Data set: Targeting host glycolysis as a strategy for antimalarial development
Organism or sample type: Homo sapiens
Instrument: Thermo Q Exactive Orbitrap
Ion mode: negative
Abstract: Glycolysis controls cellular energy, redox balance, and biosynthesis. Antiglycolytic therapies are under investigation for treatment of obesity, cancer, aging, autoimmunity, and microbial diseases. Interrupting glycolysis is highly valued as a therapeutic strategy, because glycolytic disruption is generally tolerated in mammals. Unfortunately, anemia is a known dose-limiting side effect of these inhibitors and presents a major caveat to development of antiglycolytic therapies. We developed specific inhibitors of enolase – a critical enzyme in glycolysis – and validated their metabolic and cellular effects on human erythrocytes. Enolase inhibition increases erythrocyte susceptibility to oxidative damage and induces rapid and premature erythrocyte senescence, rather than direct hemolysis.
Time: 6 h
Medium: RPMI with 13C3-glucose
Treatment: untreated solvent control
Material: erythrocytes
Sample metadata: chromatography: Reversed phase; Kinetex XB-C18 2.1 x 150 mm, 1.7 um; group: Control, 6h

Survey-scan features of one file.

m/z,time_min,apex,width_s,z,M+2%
190.904,1.16,8.6e4,8,-,-
300.908,1.16,8.2e4,3,-,-
362.814,1.16,8.0e4,7,-,-
217.011,1.16,8.0e4,3,-,-
280.811,1.16,7.1e4,9,-,-
218.042,1.17,9.0e6,8,1,32
215.032,1.17,8.3e6,8,1,32
127.000,1.17,5.0e6,4,1,-
92.033,1.17,4.9e6,8,-,-
87.007,1.17,4.2e6,2,1,-
145.060,1.17,2.8e6,7,1,-
132.945,1.17,2.3e6,9,-,-
142.974,1.17,1.8e6,10,1,8
272.098,1.17,1.4e6,4,1,-
71.012,1.17,1.3e6,2,1,-
171.026,1.17,1.3e6,3,1,-
128.034,1.17,1.1e6,9,1,-
269.087,1.17,1.1e6,5,1,-
228.071,1.17,1.0e6,3,-,-
225.061,1.17,9.7e5,3,-,-
134.942,1.17,7.4e5,10,-,-
124.006,1.17,3.7e5,4,-,-
177.039,1.17,3.5e5,3,-,-
216.027,1.17,3.5e5,3,-,-
213.016,1.17,3.2e5,3,-,-
130.049,1.17,3.2e5,4,-,-
187.000,1.17,2.9e5,3,-,-
209.004,1.17,2.7e5,4,-,-
174.036,1.17,2.7e5,3,-,-
275.108,1.17,2.5e5,4,-,-
224.978,1.17,2.3e5,3,-,-
296.952,1.17,2.2e5,3,-,-
227.064,1.17,2.1e5,3,-,-
306.981,1.17,2.0e5,3,-,-
198.974,1.17,1.9e5,4,-,-
298.910,1.17,1.8e5,3,-,-
288.882,1.17,1.8e5,3,-,-
394.929,1.17,1.7e5,3,-,-
380.913,1.17,1.3e5,3,-,-
129.018,1.17,1.3e5,5,-,-
230.922,1.17,1.3e5,3,-,-
291.007,1.17,1.2e5,3,-,-
267.072,1.17,1.2e5,7,-,-
136.050,1.17,1.2e5,15,-,-
378.955,1.17,1.1e5,4,-,-
370.885,1.17,1.1e5,3,-,-
162.039,1.17,1.1e5,4,-,-
396.887,1.17,1.1e5,3,-,-
386.859,1.17,1.0e5,3,-,-
304.856,1.17,1.0e5,6,-,-
186.037,1.17,9.9e4,3,-,-
330.898,1.17,9.6e4,3,-,-
298.949,1.17,9.4e4,5,-,-
152.045,1.17,9.4e4,24,-,-
306.853,1.17,8.6e4,5,-,-
280.978,1.17,8.3e4,3,-,-
388.856,1.17,8.3e4,6,-,-
396.926,1.17,8.1e4,3,-,-
136.940,1.17,5.9e4,9,-,-
237.091,1.18,9.7e7,3,1,4
141.015,1.18,1.2e7,16,1,1
182.065,1.18,6.5e6,3,1,-
179.055,1.18,5.8e6,3,1,-
156.990,1.18,5.8e6,16,1,7
319.094,1.18,5.2e6,3,1,3
335.068,1.18,4.6e6,3,1,8
61.987,1.18,3.7e6,5,-,-
311.024,1.18,3.6e6,5,1,44
295.050,1.18,2.8e6,9,1,35
235.075,1.18,1.8e6,3,1,30
321.052,1.18,1.6e6,3,-,-
305.078,1.18,1.5e6,3,-,-
90.017,1.18,1.5e6,3,-,-
306.076,1.18,1.2e6,5,1,-
164.054,1.18,1.1e6,4,-,-
119.033,1.18,1.1e6,3,-,-
513.145,1.18,1.1e6,3,1,-
79.956,1.18,1.1e6,3,-,-
242.087,1.18,1.0e6,3,-,-
239.077,1.18,9.9e5,10,-,-
161.044,1.18,9.7e5,5,-,-
113.023,1.18,8.7e5,3,-,-
116.033,1.18,8.5e5,3,-,-
101.023,1.18,7.7e5,5,-,-
417.071,1.18,6.9e5,3,-,-
497.171,1.18,6.6e5,3,1,-
238.089,1.18,6.3e5,3,-,-
420.164,1.18,5.8e5,3,-,-
74.022,1.18,5.6e5,3,-,-
417.154,1.18,5.3e5,3,-,-
223.019,1.18,5.3e5,3,-,-
238.993,1.18,5.1e5,3,-,-
130.061,1.18,4.6e5,3,-,-
102.026,1.18,4.6e5,4,-,-
143.033,1.18,4.6e5,3,-,-
401.097,1.18,4.3e5,3,-,-
433.045,1.18,3.8e5,2,-,-
393.027,1.18,3.6e5,3,-,-
336.971,1.18,3.6e5,3,-,-
320.997,1.18,3.5e5,3,-,-
365.078,1.18,3.3e5,3,-,-
475.189,1.18,3.3e5,2,-,-
122.043,1.18,3.1e5,3,-,-
118.049,1.18,3.1e5,4,-,-
180.049,1.18,3.1e5,3,-,-
79.955,1.18,3.0e5,3,-,-
491.003,1.18,2.9e5,3,-,-
409.001,1.18,2.8e5,3,-,-
349.105,1.18,2.8e5,3,-,-
169.011,1.18,2.7e5,3,-,-
173.103,1.18,2.5e5,11,-,-
131.033,1.18,2.3e5,3,-,-
499.074,1.18,2.3e5,3,-,-
312.926,1.18,2.3e5,4,-,-
403.055,1.18,2.3e5,3,-,-
418.974,1.18,2.2e5,3,-,-
254.968,1.18,2.2e5,3,-,-
149.044,1.18,1.9e5,3,-,-
377.053,1.18,1.9e5,3,-,-
344.032,1.18,1.8e5,5,-,-
395.023,1.18,1.8e5,3,-,-
60.016,1.18,1.8e5,18,-,-
134.044,1.18,1.8e5,3,-,-
352.944,1.18,1.7e5,3,-,-
571.104,1.18,1.7e5,3,-,-
322.955,1.18,1.7e5,3,-,-
270.082,1.18,1.7e5,3,-,-
434.948,1.18,1.6e5,2,-,-
475.029,1.18,1.6e5,3,-,-
181.070,1.18,1.6e5,5,-,-
85.028,1.18,1.6e5,4,-,-
410.903,1.18,1.6e5,3,-,-
328.058,1.18,1.5e5,9,-,-
466.959,1.18,1.5e5,3,-,-
387.081,1.18,1.4e5,3,-,-
151.051,1.18,1.3e5,5,-,-
476.988,1.18,1.3e5,3,-,-
323.050,1.18,1.3e5,3,-,-
328.900,1.18,1.2e5,3,-,-
403.000,1.18,1.2e5,3,-,-
420.932,1.18,1.2e5,3,-,-
587.078,1.18,1.2e5,3,-,-
379.011,1.18,1.1e5,3,-,-
314.924,1.18,9.6e4,3,-,-
243.038,1.18,8.8e4,4,-,-
645.037,1.18,8.1e4,3,-,-
213.085,1.18,7.9e4,3,-,-
240.952,1.18,7.3e4,3,-,-
99.007,1.18,6.4e4,8,-,-
647.034,1.18,6.2e4,3,-,-
60.018,1.18,5.5e4,12,-,-
114.054,1.19,1.3e6,3,-,-
88.039,1.19,9.0e5,3,-,-
188.020,1.19,9.1e4,3,-,-
63.961,1.20,3.7e6,2,-,-
94.979,1.20,2.8e6,2,-,-
80.980,1.20,3.9e5,2,-,-
259.049,1.20,3.4e5,2,-,-
262.059,1.20,3.2e5,2,-,-
136.943,1.20,2.6e5,2,-,-
160.988,1.20,2.0e5,2,-,-
116.070,1.21,2.5e6,3,-,-
180.065,1.21,1.6e6,3,-,-
138.055,1.21,9.1e5,2,-,-
148.042,1.21,5.6e5,2,-,-
256.059,1.21,4.0e5,3,-,-
368.982,1.21,3.8e5,9,-,-
370.979,1.21,3.2e5,8,-,-
384.956,1.21,2.9e5,8,-,-
386.953,1.21,2.6e5,8,-,-
612.343,1.21,2.4e5,4,1,-
442.915,1.21,2.2e5,6,-,-
428.938,1.21,1.5e5,5,-,-
518.844,1.21,1.5e5,6,-,-
353.008,1.21,1.4e5,7,-,-
460.886,1.21,1.4e5,7,-,-
89.026,1.21,1.3e5,9,-,-
258.056,1.21,1.2e5,3,-,-
426.941,1.21,1.2e5,7,-,-
182.045,1.21,1.2e5,3,-,-
446.909,1.21,1.2e5,5,-,-
178.050,1.21,1.1e5,3,-,-
119.945,1.21,1.1e5,3,-,-
500.873,1.21,1.1e5,5,-,-
516.847,1.21,9.1e4,5,-,-
298.050,1.21,8.9e4,8,-,-
355.005,1.21,8.8e4,12,-,-
390.655,1.21,8.0e4,5,-,-
329.109,1.21,7.6e4,6,-,-
217.036,1.21,6.9e4,9,-,-
504.867,1.21,6.8e4,6,-,-
462.883,1.21,6.7e4,7,-,-
430.982,1.21,5.6e4,12,-,-
578.800,1.21,5.5e4,6,-,-
130.086,1.22,8.7e6,3,1,-
92.926,1.22,6.0e6,7,-,-
94.923,1.22,4.0e6,7,-,-
221.121,1.22,1.3e6,9,1,5
61.016,1.22,1.2e6,17,-,-
154.061,1.22,7.9e5,16,1,-
188.045,1.22,6.4e5,3,-,-
96.920,1.22,6.1e5,7,-,-
275.054,1.22,5.5e5,5,-,-
410.221,1.22,4.7e5,4,-,-
212.090,1.22,3.9e5,3,-,-
112.894,1.22,3.9e5,6,-,-
374.245,1.22,3.5e5,6,-,-
300.748,1.22,3.5e5,5,-,-
316.722,1.22,3.4e5,5,-,-
204.019,1.22,3.4e5,3,-,-
242.790,1.22,2.9e5,5,-,-
168.856,1.22,2.6e5,6,-,-
228.064,1.22,2.5e5,3,-,-
318.720,1.22,2.4e5,5,-,-
166.859,1.22,2.3e5,6,-,-
444.912,1.22,2.3e5,7,-,-
277.051,1.22,2.3e5,5,-,-
182.833,1.22,2.2e5,7,-,-
184.830,1.22,2.2e5,6,-,-
240.793,1.22,2.1e5,5,-,-
298.751,1.22,2.1e5,5,-,-
226.816,1.22,2.0e5,6,-,-
258.764,1.22,2.0e5,7,-,-
150.885,1.22,2.0e5,5,-,-
284.774,1.22,1.9e5,6,-,-
353.049,1.22,1.9e5,5,-,-
152.882,1.22,1.8e5,6,-,-
314.725,1.22,1.8e5,5,-,-
190.042,1.22,1.7e5,4,-,-
434.266,1.22,1.7e5,6,-,-
187.041,1.22,1.7e5,3,-,-
412.218,1.22,1.6e5,4,-,-
332.697,1.22,1.4e5,5,-,-
224.818,1.22,1.4e5,5,-,-
458.889,1.22,1.4e5,7,-,-
244.787,1.22,1.3e5,5,-,-
282.777,1.22,1.3e5,4,-,-
206.016,1.22,1.3e5,3,-,-
136.039,1.22,1.2e5,19,-,-
374.681,1.22,1.2e5,5,-,-
286.772,1.22,1.2e5,6,-,-
502.870,1.22,1.2e5,5,-,-
134.046,1.22,1.2e5,5,-,-
520.842,1.22,1.1e5,5,-,-
165.836,1.22,1.1e5,7,-,-
256.767,1.22,1.1e5,5,-,-
228.813,1.22,1.0e5,6,-,-
420.250,1.22,9.9e4,5,-,-
260.761,1.22,9.8e4,6,-,-
320.717,1.22,9.7e4,5,-,-
334.694,1.22,9.1e4,5,-,-
576.803,1.22,8.9e4,5,-,-
186.828,1.22,8.3e4,7,-,-
330.699,1.22,8.3e4,5,-,-
170.853,1.22,7.9e4,5,-,-
448.614,1.22,7.5e4,5,-,-
324.793,1.22,7.3e4,7,-,-
388.951,1.22,7.3e4,7,-,-
592.777,1.22,7.1e4,6,-,-
372.976,1.22,7.1e4,8,-,-
220.046,1.22,7.0e4,9,-,-
285.083,1.22,7.0e4,8,-,-
189.040,1.22,6.9e4,15,-,-
220.047,1.22,6.8e4,8,-,-
168.988,1.22,6.7e4,8,-,-
215.043,1.22,5.8e4,7,-,-
360.704,1.22,5.6e4,5,-,-
336.691,1.22,5.5e4,3,-,-
240.076,1.22,5.4e4,5,-,-
154.879,1.22,5.2e4,5,-,-
322.796,1.22,5.0e4,6,-,-
288.769,1.22,4.9e4,5,-,-
486.896,1.22,4.8e4,7,-,-
241.074,1.22,4.7e4,7,-,-
290.088,1.22,4.7e4,5,-,-
185.993,1.22,4.1e4,3,-,-
215.021,1.22,4.0e4,5,-,-
560.829,1.22,4.0e4,4,-,-
151.989,1.22,3.6e4,8,-,-
116.971,1.23,2.4e6,12,-,-
299.098,1.23,1.7e5,7,-,-
340.767,1.23,5.9e4,8,-,-
430.935,1.23,5.0e4,8,-,-
222.120,1.23,5.0e4,8,-,-
250.821,1.23,4.9e4,4,-,-
338.770,1.23,4.7e4,6,-,-
258.892,1.23,4.5e4,8,-,-
290.840,1.23,3.4e4,4,-,-
207.105,1.24,1.5e5,7,-,-
462.261,1.24,6.1e4,3,-,-
404.958,1.24,5.4e4,10,-,-
158.994,1.24,4.4e4,12,-,-
304.790,1.24,4.2e4,7,-,-
60.016,1.25,4.5e6,18,-,-
170.901,1.25,2.5e5,12,-,-
132.885,1.25,9.3e4,6,-,-
375.248,1.25,8.0e4,5,-,-
100.932,1.25,7.0e4,7,-,-
284.987,1.25,5.9e4,6,-,-
228.860,1.25,5.1e4,9,-,-
248.863,1.25,5.0e4,9,-,-
244.834,1.25,4.8e4,7,-,-
338.929,1.25,4.3e4,9,-,-
230.857,1.25,3.7e4,7,-,-
99.924,1.25,3.3e4,3,-,-
96.968,1.26,3.2e6,13,-,-
115.919,1.26,9.9e5,7,-,-
134.893,1.26,4.0e5,5,-,-
130.943,1.26,2.4e5,8,-,-
130.888,1.26,2.4e5,5,-,-
154.932,1.26,2.3e5,9,-,-
128.891,1.26,2.0e5,7,-,-
158.938,1.26,1.5e5,8,-,-
162.964,1.26,1.5e5,9,-,-
136.890,1.26,1.3e5,3,-,-
163.839,1.26,1.2e5,6,-,-
156.924,1.26,1.0e5,11,-,-
172.993,1.26,9.4e4,7,-,-
172.898,1.26,8.8e4,11,-,-
164.961,1.26,8.4e4,8,-,-
132.922,1.26,8.2e4,7,-,-
138.919,1.26,5.4e4,7,-,-
113.925,1.26,5.1e4,7,-,-
110.924,1.26,5.0e4,7,-,-
162.841,1.26,4.8e4,7,-,-
302.793,1.26,4.6e4,8,-,-
140.917,1.26,4.6e4,5,-,-
246.831,1.26,3.9e4,5,-,-
252.839,1.26,3.3e4,7,-,-
176.980,1.28,5.7e5,10,1,40
154.927,1.28,3.2e5,12,-,-
152.935,1.28,3.0e5,9,-,-
258.984,1.28,7.9e4,10,-,-
156.930,1.28,5.2e4,6,-,-
274.958,1.28,5.1e4,9,-,-
192.901,1.28,4.0e4,4,-,-
131.943,1.28,3.4e4,4,-,-
210.931,1.28,3.0e4,14,-,-
131.081,1.29,5.1e5,17,-,-
113.023,1.29,2.0e5,3,-,-
231.035,1.29,3.2e4,8,-,-
260.981,1.29,3.1e4,7,-,-
201.037,1.30,1.9e5,3,-,-
269.013,1.30,9.0e4,14,-,-
204.047,1.30,7.4e4,2,-,-
141.021,1.30,7.0e4,10,-,-
243.038,1.30,3.9e4,8,-,-
120.055,1.30,3.6e4,10,-,-
74.960,1.30,3.6e4,9,-,-
156.996,1.30,3.4e4,9,-,-
186.037,1.30,3.0e4,7,-,-
164.070,1.31,2.2e5,9,-,-
356.961,1.31,3.2e4,7,-,-
106.039,1.32,2.0e5,19,-,-
373.024,1.32,1.1e5,14,-,-
357.050,1.32,9.5e4,14,-,-
161.011,1.32,5.8e4,8,-,-
136.050,1.32,4.8e4,16,-,-
244.968,1.32,3.7e4,7,-,-
89.026,1.33,4.8e4,5,-,-
141.010,1.35,5.6e4,7,-,-
211.928,1.35,4.1e4,15,-,-
365.078,1.35,3.5e4,5,-,-
85.039,1.37,8.6e4,23,-,-
259.073,1.37,7.9e4,9,-,-
515.048,1.37,4.1e4,7,-,-
274.887,1.37,4.0e4,9,-,-
169.011,1.37,2.9e4,3,-,-
156.996,1.37,2.9e4,4,-,-
379.103,1.37,2.6e4,7,-,-
90.934,1.37,2.4e4,8,-,-
87.035,1.37,2.1e4,3,-,-
306.835,1.37,2.0e4,5,-,-
113.023,1.38,2.3e5,6,-,-
141.010,1.38,6.3e4,7,-,-
275.047,1.38,5.3e4,9,-,-
290.861,1.38,4.4e4,11,-,-
192.958,1.38,4.0e4,16,-,-
115.030,1.38,3.9e4,8,-,-
463.009,1.38,3.5e4,3,-,-
277.033,1.38,3.4e4,10,-,-
212.064,1.38,3.1e4,3,-,-
73.019,1.38,2.3e4,6,-,-
338.969,1.38,2.3e4,3,-,-
104.033,1.39,1.2e5,8,-,-
298.931,1.39,8.2e4,4,-,-
381.006,1.39,8.2e4,10,-,-
213.085,1.39,5.9e4,11,-,-
365.031,1.39,4.9e4,8,-,-
152.917,1.39,4.6e4,9,-,-
229.059,1.39,4.4e4,9,-,-
280.043,1.39,4.3e4,12,-,-
478.982,1.39,4.2e4,4,-,-
278.986,1.39,3.9e4,3,-,-
260.975,1.39,3.3e4,3,-,-
337.054,1.39,2.9e4,5,-,-
132.084,1.39,2.5e4,5,-,-
516.950,1.39,2.5e4,3,-,-
138.940,1.39,2.4e4,6,-,-
103.030,1.39,2.0e4,3,-,-
